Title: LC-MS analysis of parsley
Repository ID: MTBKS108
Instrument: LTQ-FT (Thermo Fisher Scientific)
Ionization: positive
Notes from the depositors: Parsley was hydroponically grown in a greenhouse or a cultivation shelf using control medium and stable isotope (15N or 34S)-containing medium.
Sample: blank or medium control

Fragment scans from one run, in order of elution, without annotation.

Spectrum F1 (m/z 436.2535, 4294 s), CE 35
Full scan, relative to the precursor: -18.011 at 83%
**dominant, above 30% of base peak** 391.0623 / 418.3354 / 419.3032
**intermediate, 10-30%** 141.0581 / 165.1848 / 176.1303 / 183.0481 / 191.8643 / 208.9395 / 264.2001 / 275.3376 / 336.2650 / 352.2689 / 354.8091 / 389.9857
**minor, below 10%** 151.8343 / 157.0052 / 185.0428 / 253.0398 / 279.1074 / 279.9055 / 288.0817 / 340.1877 / 356.9816 / 362.3559 / 384.7197 / 388.6736 / 401.1936

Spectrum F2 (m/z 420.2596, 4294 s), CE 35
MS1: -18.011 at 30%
**dominant, above 30% of base peak** 384.7184 / 402.3180
**intermediate, 10-30%** 149.1862 / 195.1476 / 253.0709 / 267.1660 / 328.2968 / 370.8541 / 378.9950 / 403.0948
**minor, below 10%** 124.8469 / 142.9863 / 163.1644 / 169.2029 / 173.2078 / 178.0108 / 197.0194 / 214.8169 / 264.8388 / 304.8062 / 318.9896 / 324.1479 / 326.3500 / 332.1454 / 357.0391 / 374.1086 / 377.1429 / 392.3368

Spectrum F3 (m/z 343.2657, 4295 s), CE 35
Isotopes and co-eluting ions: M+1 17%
**dominant, above 30% of base peak** 325.2211
**minor, below 10%** 247.1537 / 307.3094

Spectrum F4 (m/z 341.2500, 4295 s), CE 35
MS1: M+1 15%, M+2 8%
**dominant, above 30% of base peak** 323.2091
**minor, below 10%** 108.9852 / 121.0673 / 122.9700 / 135.0065 / 146.9906 / 149.1018 / 157.0842 / 161.0191 / 165.0875 / 175.0044 / 182.9992 / 187.1329 / 189.1326 / 191.2230 / 203.1934 / 208.9945 / 217.0738 / 231.1203 / 241.1719 / 245.0793 / 247.2342 / 299.2806 / 305.3310 / 323.8942

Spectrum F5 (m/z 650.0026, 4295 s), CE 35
**dominant, above 30% of base peak** 505.2202 / 561.1481 / 586.2803 / 589.5403 / 631.5884 / 632.6799
**intermediate, 10-30%** 235.2139 / 297.0951 / 308.6760 / 319.3696 / 348.8281 / 353.3179 / 357.8138 / 393.7786 / 443.7272 / 464.3609 / 465.6765 / 470.2817 / 479.2165 / 518.2231 / 519.3729 / 529.4302 / 613.0394 / 614.6342 / 615.4944 / 616.6164
**minor, below 10%** 457.4242 / 515.0888

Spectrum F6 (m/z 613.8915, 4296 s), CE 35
**dominant, above 30% of base peak** 577.3381 / 595.2551
**intermediate, 10-30%** 209.0975 / 251.1806 / 284.0448 / 327.3327 / 351.1365 / 365.3860 / 369.2288 / 385.0042 / 397.3293 / 399.2711 / 405.7355 / 411.0250 / 441.4492 / 449.2121 / 467.4791 / 483.4020 / 484.9832 / 499.1926 / 525.1678 / 539.1673 / 543.7460 / 554.5550 / 592.1464 / 596.1716 / 601.5178 / 605.4576

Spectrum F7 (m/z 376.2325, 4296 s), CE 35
**dominant, above 30% of base peak** 340.7291 / 341.3494 / 358.2752 / 358.9951
**intermediate, 10-30%** 153.0139 / 155.1601 / 217.9885 / 222.2136 / 236.2220 / 240.9963 / 300.3266 / 313.2327 / 318.3681 / 334.7239
**minor, below 10%** 122.1556 / 123.0912 / 139.1177 / 165.0307 / 175.2171 / 204.2426 / 207.0049 / 251.0370 / 251.8597 / 253.0127 / 255.1718 / 292.9073 / 327.2053 / 367.3663

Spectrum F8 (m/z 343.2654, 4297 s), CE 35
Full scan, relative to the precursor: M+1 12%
**dominant, above 30% of base peak** 325.2377
**minor, below 10%** 307.2919

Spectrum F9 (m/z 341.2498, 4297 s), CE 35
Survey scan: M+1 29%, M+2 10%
**dominant, above 30% of base peak** 323.1949
**minor, below 10%** 108.9736 / 120.9367 / 123.0759 / 135.0760 / 143.0567 / 146.9746 / 149.0645 / 157.0428 / 161.0060 / 163.0000 / 172.8363 / 187.1689 / 209.1025 / 217.1237 / 223.2733 / 231.1160 / 245.1444 / 247.2754 / 305.1442

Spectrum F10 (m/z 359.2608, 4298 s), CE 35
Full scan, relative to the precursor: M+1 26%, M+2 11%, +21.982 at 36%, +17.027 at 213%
**dominant, above 30% of base peak** 341.2287
**minor, below 10%** 109.1167 / 118.8726 / 133.1766 / 135.1567 / 138.8937 / 150.8314 / 178.8209 / 187.0607 / 211.0888 / 226.9640 / 231.1427 / 241.2017 / 247.1850 / 251.2672 / 265.2079 / 272.9942 / 286.3226 / 291.2527 / 296.0844 / 300.9984 / 310.1003 / 317.1544 / 323.2900 / 328.1039 / 329.4005 / 342.1775 / 343.2357

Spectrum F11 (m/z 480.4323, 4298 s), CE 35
**dominant, above 30% of base peak** 462.7747
**intermediate, 10-30%** 275.1848 / 372.7349 / 423.0992 / 433.2033 / 434.3199 / 443.6634
**minor, below 10%** 189.9995 / 195.0440 / 205.0800 / 245.1392 / 277.3233 / 294.1552 / 309.1308 / 353.8725 / 363.2387 / 366.1335 / 377.6569 / 399.2704 / 405.4537 / 419.0623 / 420.1618 / 427.1115 / 435.3933 / 438.0194 / 444.9256 / 452.2504 / 463.5219

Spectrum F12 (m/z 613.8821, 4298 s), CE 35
**dominant, above 30% of base peak** 383.2472 / 525.6603 / 595.2708 / 596.1786
**intermediate, 10-30%** 178.9385 / 189.1274 / 208.9680 / 241.1538 / 254.2392 / 255.1186 / 296.9076 / 321.2050 / 325.7651 / 352.9995 / 381.3456 / 397.7162 / 407.8735 / 441.4785 / 467.0695 / 483.5601 / 492.3793 / 519.3253 / 539.2882 / 570.5707 / 577.5634 / 580.1866 / 585.4365 / 605.0721

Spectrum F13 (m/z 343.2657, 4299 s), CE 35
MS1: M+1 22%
**dominant, above 30% of base peak** 325.2047
**minor, below 10%** 247.1240 / 255.2470

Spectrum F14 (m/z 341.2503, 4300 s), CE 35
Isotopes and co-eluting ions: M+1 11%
**dominant, above 30% of base peak** 323.2047
**minor, below 10%** 107.0438 / 109.0092 / 121.0451 / 123.0602 / 135.0666 / 147.0298 / 149.0145 / 156.9603 / 161.0954 / 173.0039 / 175.0332 / 183.1500 / 187.1333 / 189.1084 / 203.0423 / 209.0494 / 217.1067 / 231.1254 / 242.2397 / 245.1504 / 247.1991 / 283.2686 / 295.3035 / 299.0056 / 305.3418 / 324.0337

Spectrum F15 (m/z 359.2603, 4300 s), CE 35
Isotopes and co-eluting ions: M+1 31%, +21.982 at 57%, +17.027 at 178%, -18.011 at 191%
**dominant, above 30% of base peak** 341.2525
**minor, below 10%** 144.9697 / 150.8705 / 177.0146 / 179.8331 / 195.0914 / 227.2604 / 244.0236 / 251.1267 / 255.0026 / 271.0856 / 285.2799 / 287.2706 / 301.3105 / 304.0001 / 310.0506 / 313.2089 / 315.0613 / 315.7800 / 323.1941 / 324.1344 / 326.8220 / 328.1346 / 341.9433

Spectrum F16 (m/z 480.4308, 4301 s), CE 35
**dominant, above 30% of base peak** 462.3783 / 463.3301
**intermediate, 10-30%** 241.1765 / 434.3339 / 449.3026 / 476.0600
**minor, below 10%** 143.1382 / 151.1803 / 163.1022 / 189.0181 / 209.1594 / 214.9138 / 237.2706 / 284.3186 / 312.3839 / 337.1498 / 344.8849 / 374.3203 / 381.1495 / 383.0939 / 392.7688 / 395.3230 / 421.1441 / 423.3257 / 429.1148 / 442.4622 / 452.0580 / 470.2214

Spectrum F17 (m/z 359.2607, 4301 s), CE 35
**dominant, above 30% of base peak** 341.1736
**intermediate, 10-30%** 251.1742
**minor, below 10%** 121.0960 / 147.8966 / 160.9197 / 166.9204 / 199.8862 / 201.2454 / 211.0843 / 217.1125 / 239.0600 / 247.1696 / 265.2034 / 271.3092 / 275.1020 / 276.0861 / 277.1056 / 285.1231 / 295.3604 / 303.3488 / 310.1643 / 313.0289 / 316.9657 / 323.3352 / 326.7310 / 336.6890 / 341.8833 / 347.0948

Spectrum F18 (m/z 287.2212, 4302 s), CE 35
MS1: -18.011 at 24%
**dominant, above 30% of base peak** 175.0164 / 255.2343 / 269.2040
**intermediate, 10-30%** 109.0547 / 124.9854 / 161.1063 / 223.1301 / 224.9686 / 225.7638 / 231.1759 / 241.0692 / 251.2362 / 259.2929
**minor, below 10%** 107.0209 / 137.0920 / 149.1147 / 162.9095 / 173.1682 / 187.1500 / 197.0185 / 202.8390 / 213.0392 / 215.0349 / 216.2336 / 220.1340 / 228.9061 / 245.2544 / 273.1776

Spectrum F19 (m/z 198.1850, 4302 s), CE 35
**dominant, above 30% of base peak** 68.9209 / 81.0084 / 82.9795 / 93.0205 / 94.9985 / 96.9635 / 107.0274 / 121.0385
**intermediate, 10-30%** 66.9640 / 72.0428 / 79.0490 / 86.0054 / 100.1105 / 110.9799 / 114.0533 / 124.9965 / 128.0511 / 135.0273 / 156.1078 / 163.0939 / 180.0814
**minor, below 10%** 70.9929 / 84.8919 / 109.0200 / 110.0410 / 124.0556 / 142.1529 / 181.0793

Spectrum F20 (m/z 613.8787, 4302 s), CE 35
**dominant, above 30% of base peak** 351.3979 / 365.4221 / 383.3849 / 397.2004 / 420.9664 / 465.3649 / 515.3796 / 539.0135 / 552.9597 / 567.4774 / 575.9913 / 582.7552 / 595.3683 / 596.4067 / 597.4667
**intermediate, 10-30%** 226.1600 / 271.2630 / 325.0754 / 339.8917 / 357.0974 / 363.3398 / 455.4973 / 481.3319 / 499.2280 / 506.1542 / 525.3644 / 554.5504 / 558.4233

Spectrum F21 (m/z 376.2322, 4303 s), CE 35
**dominant, above 30% of base peak** 358.3028 / 359.3061
**intermediate, 10-30%** 112.8420 / 125.0755 / 157.0323 / 161.0506 / 162.9429 / 168.8988 / 192.0126 / 193.1185 / 211.2339 / 231.1484 / 252.8381 / 288.3329 / 301.9789 / 340.0347 / 341.3130 / 344.7905 / 349.2557 / 367.2933
**minor, below 10%** 123.1564 / 137.0267 / 177.1632 / 184.8019 / 265.1404 / 312.1843 / 330.1000 / 332.0839

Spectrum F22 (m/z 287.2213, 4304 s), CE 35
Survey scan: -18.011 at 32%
**dominant, above 30% of base peak** 174.8777 / 223.0763 / 224.9664 / 255.1555 / 269.1970
**intermediate, 10-30%** 124.8921 / 131.1144 / 160.9641 / 185.0859 / 186.8917 / 214.9509 / 231.2169 / 245.0923 / 245.9441 / 259.2832 / 273.2076 / 279.2789
**minor, below 10%** 108.9726 / 146.9792 / 148.9419 / 155.0750 / 168.9687 / 177.1189 / 213.0240 / 227.2791 / 241.2008 / 251.3082 / 268.1127

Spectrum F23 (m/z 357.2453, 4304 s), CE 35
**dominant, above 30% of base peak** 339.2972
**minor, below 10%** 124.9244 / 126.9920 / 133.1419 / 134.9949 / 157.0466 / 161.1796 / 175.1256 / 184.9485 / 189.1646 / 199.1198 / 209.1705 / 213.1357 / 225.2068 / 226.9919 / 245.1936 / 248.1952 / 255.2660 / 263.2692 / 269.0832 / 296.6778 / 301.1290 / 311.0825 / 321.2870 / 325.1362 / 340.0341 / 347.6984

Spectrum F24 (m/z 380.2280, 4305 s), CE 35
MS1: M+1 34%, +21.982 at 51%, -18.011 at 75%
**dominant, above 30% of base peak** 362.2896 / 363.2844
**intermediate, 10-30%** 281.2909 / 308.1097 / 320.3098
**minor, below 10%** 111.0983 / 140.1635 / 178.1305 / 213.1715 / 215.2143 / 233.1122 / 266.2396 / 293.3029 / 295.1560 / 303.3420 / 318.2677 / 321.1928 / 322.2496 / 323.2334 / 324.2652 / 331.2203 / 335.1778 / 339.0070 / 339.8524 / 357.8105 / 371.3275

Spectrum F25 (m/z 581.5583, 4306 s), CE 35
**dominant, above 30% of base peak** 197.2393 / 253.1321 / 452.4130 / 465.0018 / 468.5544 / 507.2929 / 521.4962 / 535.3350 / 563.3691 / 564.2457
**intermediate, 10-30%** 223.0809 / 235.0992 / 237.0922 / 291.0817 / 297.0080 / 321.2644 / 333.1905 / 341.3260 / 405.4780 / 409.1387 / 435.3502 / 487.4846 / 491.9539 / 495.3130 / 505.2774 / 511.4721 / 532.2559 / 549.6008

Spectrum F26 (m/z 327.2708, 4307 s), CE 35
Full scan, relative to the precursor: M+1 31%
**dominant, above 30% of base peak** 252.9017 / 311.2054
**intermediate, 10-30%** 251.0648 / 255.0499 / 297.2712
**minor, below 10%** 98.9267 / 111.1422 / 122.9670 / 133.1587 / 164.8799 / 174.8427 / 176.9231 / 180.8636 / 183.0705 / 197.0946 / 211.2491 / 217.1644 / 239.2415 / 249.2347 / 269.2914 / 271.1066 / 283.0853 / 285.3079 / 287.8481 / 293.2022 / 295.2784 / 312.0985 / 319.8074

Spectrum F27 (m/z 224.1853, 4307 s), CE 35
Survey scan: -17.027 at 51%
**dominant, above 30% of base peak** 182.9829 / 207.0794
**intermediate, 10-30%** 208.0345
**minor, below 10%** 165.0514 / 178.0912 / 200.8249

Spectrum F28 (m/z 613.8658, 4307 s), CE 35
**dominant, above 30% of base peak** 205.0448 / 237.1200 / 265.2363 / 309.8478 / 349.1672 / 381.2104 / 409.2377 / 423.6794 / 425.5185 / 441.4379 / 442.1683 / 453.4587 / 467.2931 / 483.3502 / 494.9224 / 500.5131 / 509.2913 / 511.3859 / 525.0464 / 539.2845 / 553.3409 / 554.5258 / 555.4093 / 565.1440 / 576.3093 / 591.4050 / 595.1688 / 596.4642

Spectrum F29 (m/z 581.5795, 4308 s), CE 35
**dominant, above 30% of base peak** 519.3549 / 563.4048
**intermediate, 10-30%** 218.9034 / 277.0238 / 281.0991 / 323.2900 / 333.1172 / 347.3276 / 366.9107 / 376.0405 / 377.2140 / 393.2370 / 405.3210 / 435.1949 / 475.3829 / 480.1660 / 490.4420 / 491.5402 / 493.3172 / 505.2663 / 507.5239 / 521.2224 / 523.4240 / 535.0019 / 537.4420 / 538.2571
**minor, below 10%** 265.8698 / 520.1983

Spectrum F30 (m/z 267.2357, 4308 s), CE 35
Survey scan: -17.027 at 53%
**dominant, above 30% of base peak** 249.1776
**intermediate, 10-30%** 94.8796 / 123.1230 / 168.9514 / 207.0146 / 209.1324 / 225.0970 / 230.9862 / 234.8669 / 250.1969 / 251.0550
**minor, below 10%** 97.1359 / 109.0142 / 111.0189 / 119.1214 / 137.0869 / 139.0274 / 147.1174 / 152.9305 / 171.2171 / 185.1571 / 189.2143 / 193.0663 / 197.0426 / 203.1337 / 239.1462 / 247.1829 / 252.0648

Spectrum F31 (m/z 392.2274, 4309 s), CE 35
**dominant, above 30% of base peak** 148.9542 / 150.0608 / 279.9265
**intermediate, 10-30%** 167.0377 / 168.0572 / 260.9909 / 343.4085 / 357.0670 / 374.1391 / 374.7499
**minor, below 10%** 114.9431 / 150.9718 / 156.9309 / 160.8495 / 169.0110 / 172.1834 / 185.0869 / 197.0499 / 279.0100 / 295.3507 / 296.1459 / 315.0778 / 328.9024 / 341.2266 / 345.8988 / 351.2059 / 361.2312 / 373.2966

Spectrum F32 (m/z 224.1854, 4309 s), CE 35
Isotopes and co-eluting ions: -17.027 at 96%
**dominant, above 30% of base peak** 182.8193 / 207.1065
**minor, below 10%** 177.9910 / 179.9291 / 200.8203 / 206.2399 / 207.9649 / 209.8657

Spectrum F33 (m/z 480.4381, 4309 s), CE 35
**dominant, above 30% of base peak** 462.3833 / 463.2680
**intermediate, 10-30%** 253.0532 / 397.1447 / 406.4708 / 419.0258 / 421.2976 / 434.4060 / 444.2686
**minor, below 10%** 154.9064 / 164.9664 / 168.9856 / 193.1354 / 212.8634 / 250.0166 / 275.2474 / 301.0092 / 308.3145 / 340.2191 / 342.1970 / 390.9332 / 393.3346 / 394.7256 / 399.2592 / 412.9149 / 415.2230 / 449.2668 / 460.9401

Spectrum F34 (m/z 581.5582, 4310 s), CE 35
**dominant, above 30% of base peak** 389.2512 / 413.0543 / 475.4808 / 493.3464 / 507.4771 / 521.3048 / 523.3271 / 563.3306 / 564.3147
**intermediate, 10-30%** 198.0216 / 299.1047 / 322.3127 / 341.2996 / 351.2971 / 353.3278 / 356.2639 / 369.2285 / 483.1108 / 495.0768 / 519.3721 / 524.1408 / 525.2415 / 526.4612 / 534.9770 / 546.3914 / 547.4268 / 552.1154 / 571.9122

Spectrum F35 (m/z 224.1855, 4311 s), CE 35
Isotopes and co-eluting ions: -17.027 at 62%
**dominant, above 30% of base peak** 182.9230 / 207.0110
**intermediate, 10-30%** 208.1010
**minor, below 10%** 178.0416 / 200.8416

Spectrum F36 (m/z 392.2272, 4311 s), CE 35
**dominant, above 30% of base peak** 149.0748 / 150.0692 / 374.1756
**intermediate, 10-30%** 167.0819 / 279.8011 / 343.3661 / 357.0288
**minor, below 10%** 156.8976 / 169.1113 / 180.9965 / 211.2595 / 259.9975 / 260.8164 / 261.7639 / 265.1370 / 267.0287 / 271.2254 / 278.9350 / 284.9569 / 304.1709 / 316.1657 / 327.0272 / 328.8907 / 331.3480 / 351.0877 / 361.0363 / 368.2741 / 374.9602

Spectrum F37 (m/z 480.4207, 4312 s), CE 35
**dominant, above 30% of base peak** 423.1657 / 435.2624 / 439.1864 / 444.9046 / 462.4057 / 463.0786
**intermediate, 10-30%** 164.0800 / 192.8404 / 210.8883 / 275.2237 / 282.8754 / 330.9996 / 332.1513 / 353.1759 / 361.3952 / 381.2742 / 401.2329 / 403.1950 / 406.0003 / 409.5041 / 410.3093 / 416.2100 / 416.8937 / 420.2885 / 434.3576 / 436.1495 / 438.2840 / 447.9893

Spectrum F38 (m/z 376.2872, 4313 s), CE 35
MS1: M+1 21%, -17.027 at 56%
**dominant, above 30% of base peak** 330.2448 / 334.7819 / 340.6596 / 358.2089 / 359.0008
**intermediate, 10-30%** 305.2386 / 317.9658 / 327.2028 / 330.8500 / 333.0490 / 341.4184
**minor, below 10%** 111.1045 / 122.9731 / 131.0430 / 174.9816 / 218.0716 / 219.8519 / 240.2240 / 241.0721 / 270.9495 / 283.3295 / 290.3575 / 293.1136 / 302.2182 / 313.0615 / 319.3223 / 321.1051 / 325.1159

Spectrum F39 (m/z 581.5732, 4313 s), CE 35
**dominant, above 30% of base peak** 293.3213 / 450.9929 / 521.0814 / 523.3479 / 563.0495 / 563.9932
**intermediate, 10-30%** 175.1010 / 222.8402 / 285.0640 / 291.0577 / 305.3419 / 307.1168 / 323.3156 / 337.2074 / 351.2121 / 368.3997 / 393.4685 / 408.2507 / 409.0541 / 461.8988 / 467.1437 / 481.4627 / 499.6958 / 534.6619
**minor, below 10%** 255.8674 / 415.4824 / 423.2607 / 528.1137

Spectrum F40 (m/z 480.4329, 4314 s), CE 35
**dominant, above 30% of base peak** 445.1593 / 462.2287 / 463.2744
**intermediate, 10-30%** 177.0853 / 351.2572 / 376.2415 / 416.8584
**minor, below 10%** 284.9773 / 290.2738 / 312.1490 / 314.1306 / 317.2979 / 317.9743 / 322.0040 / 339.3020 / 381.4046 / 383.1904 / 393.2412 / 403.4760 / 416.0589 / 420.4408 / 422.2982 / 427.2220 / 428.7987 / 434.4287 / 435.1068 / 438.5304 / 454.0385

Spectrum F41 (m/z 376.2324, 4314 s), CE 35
**dominant, above 30% of base peak** 136.9517 / 159.1095 / 188.0168 / 205.9859 / 208.7619 / 313.0078 / 323.7165 / 330.3001 / 335.2990 / 340.1897 / 341.0566 / 349.3565 / 356.3184 / 357.1422 / 359.3374 / 367.4075
**intermediate, 10-30%** 154.9625 / 176.9486 / 203.0305 / 230.9534 / 257.0204 / 269.2817 / 311.0932 / 318.1771 / 319.1950 / 327.2144 / 345.1610 / 348.0725

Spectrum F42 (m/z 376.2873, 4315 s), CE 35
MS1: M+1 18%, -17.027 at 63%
**dominant, above 30% of base peak** 334.9055 / 341.3022 / 357.1029 / 358.3053 / 359.1199
**intermediate, 10-30%** 191.8383 / 208.7755 / 229.1636 / 243.0664 / 278.2098 / 307.7710 / 317.2216 / 327.1944 / 328.2741 / 333.3634 / 345.2541 / 359.8388
**minor, below 10%** 108.9607 / 123.0062 / 125.0946 / 130.0462 / 167.1282 / 192.8778 / 211.1401 / 270.9050 / 277.0539 / 289.1653 / 295.2253

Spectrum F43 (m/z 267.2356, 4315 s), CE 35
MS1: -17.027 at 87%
**dominant, above 30% of base peak** 209.0931 / 249.1158
**intermediate, 10-30%** 109.0224 / 123.0679 / 169.1064 / 193.2258 / 207.2101 / 225.0168 / 231.0731 / 249.9553
**minor, below 10%** 95.0035 / 98.8974 / 121.0621 / 128.9720 / 140.9481 / 142.9056 / 146.9403 / 154.9849 / 163.1885 / 165.0271 / 166.9760 / 179.1867 / 185.1716 / 191.0425 / 221.0511 / 234.7949 / 239.0869 / 250.9679

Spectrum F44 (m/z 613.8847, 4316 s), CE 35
**dominant, above 30% of base peak** 197.1839 / 252.0830 / 333.3553 / 335.3223 / 345.9922 / 397.3020 / 409.2921 / 411.0901 / 420.3624 / 466.1772 / 498.9689 / 504.3117 / 533.6071 / 595.4986 / 596.5971 / 604.4138
**intermediate, 10-30%** 309.2321 / 315.0549 / 322.0468 / 351.1017 / 366.3362 / 367.3087 / 441.4420 / 465.5538 / 501.5079 / 526.8640 / 539.5107 / 586.4852

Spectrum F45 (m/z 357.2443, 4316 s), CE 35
**dominant, above 30% of base peak** 339.2922
**minor, below 10%** 124.0094 / 143.0756 / 197.0309 / 209.1643 / 245.2308 / 255.2350 / 257.1418 / 269.1277 / 287.2695 / 294.1810 / 297.3229 / 311.0776 / 315.0829 / 321.1622 / 325.2772

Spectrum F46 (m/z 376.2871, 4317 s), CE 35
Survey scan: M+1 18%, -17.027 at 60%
**dominant, above 30% of base peak** 341.3061 / 358.2123 / 359.0295
**intermediate, 10-30%** 121.0373 / 157.0172 / 169.1267 / 170.8226 / 290.1978 / 293.0458 / 319.2235 / 327.2608 / 330.2581 / 335.2773 / 340.2988 / 345.0386
**minor, below 10%** 109.0931 / 131.0531 / 196.2076 / 206.8790 / 216.2109 / 242.8006 / 289.2655 / 302.2098 / 311.8751 / 323.0023 / 331.1893 / 342.2005 / 348.2217

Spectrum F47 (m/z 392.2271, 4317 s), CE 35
**dominant, above 30% of base peak** 148.9319 / 150.0314 / 279.9800 / 374.3719
**intermediate, 10-30%** 123.0606 / 166.9518 / 279.0525 / 343.2242 / 375.2016
**minor, below 10%** 121.0034 / 124.9015 / 127.0711 / 168.0887 / 199.8750 / 211.1618 / 236.1111 / 259.7621 / 260.8526 / 285.9832 / 295.0376 / 328.6620 / 332.3419 / 346.3623 / 348.2692 / 357.1858 / 360.8146 / 373.1948 / 377.3386

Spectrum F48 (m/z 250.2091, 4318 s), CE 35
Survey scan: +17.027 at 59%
**dominant, above 30% of base peak** 116.0772 / 172.9183 / 173.9612 / 232.1547
**intermediate, 10-30%** 114.8691 / 117.0249 / 136.0536 / 176.0578 / 204.2305 / 222.2165 / 226.8929
**minor, below 10%** 101.0152 / 101.9968 / 108.9371 / 118.0330 / 123.0368 / 133.9741 / 137.0317 / 148.8151 / 159.0342 / 161.1580 / 163.0434 / 171.1380 / 179.9913 / 190.2328 / 194.1891 / 207.2501 / 233.1138

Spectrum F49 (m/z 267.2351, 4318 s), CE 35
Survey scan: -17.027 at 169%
**dominant, above 30% of base peak** 168.9976 / 249.0798
**intermediate, 10-30%** 109.0271 / 123.0831 / 179.0133 / 209.1853 / 211.0038 / 221.2280 / 231.1025
**minor, below 10%** 91.0020 / 95.0803 / 97.0237 / 99.0336 / 121.0254 / 125.0961 / 155.0212 / 163.1554 / 166.9736 / 171.1374 / 183.1467 / 185.0943 / 189.0256 / 207.1863 / 207.8568 / 213.0997 / 239.2459 / 251.2034 / 252.1973

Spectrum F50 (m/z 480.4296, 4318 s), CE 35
**dominant, above 30% of base peak** 444.7411 / 462.3947 / 463.2785
**intermediate, 10-30%** 309.3247 / 323.0518 / 346.2342 / 350.4041 / 374.4041 / 380.4506 / 384.8323 / 392.3873 / 418.4814 / 422.5060 / 423.4102
**minor, below 10%** 139.0155 / 163.0478 / 197.2021 / 211.2266 / 225.1147 / 306.1364 / 318.9807 / 324.3062 / 327.2592 / 337.3903 / 364.2779 / 412.2708 / 426.8202 / 454.4976

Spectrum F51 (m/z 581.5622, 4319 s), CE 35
**dominant, above 30% of base peak** 523.2760 / 534.7924 / 563.1197
**intermediate, 10-30%** 231.1506 / 267.2068 / 296.3590 / 324.9886 / 337.3398 / 365.2170 / 389.2692 / 391.2246 / 392.9987 / 409.3537 / 423.2278 / 441.0269 / 493.3736 / 494.8453 / 515.4838 / 521.2272 / 527.0424 / 553.8920 / 563.7620 / 564.5292 / 572.6838
**minor, below 10%** 278.7191 / 407.1580 / 421.1772 / 503.3421
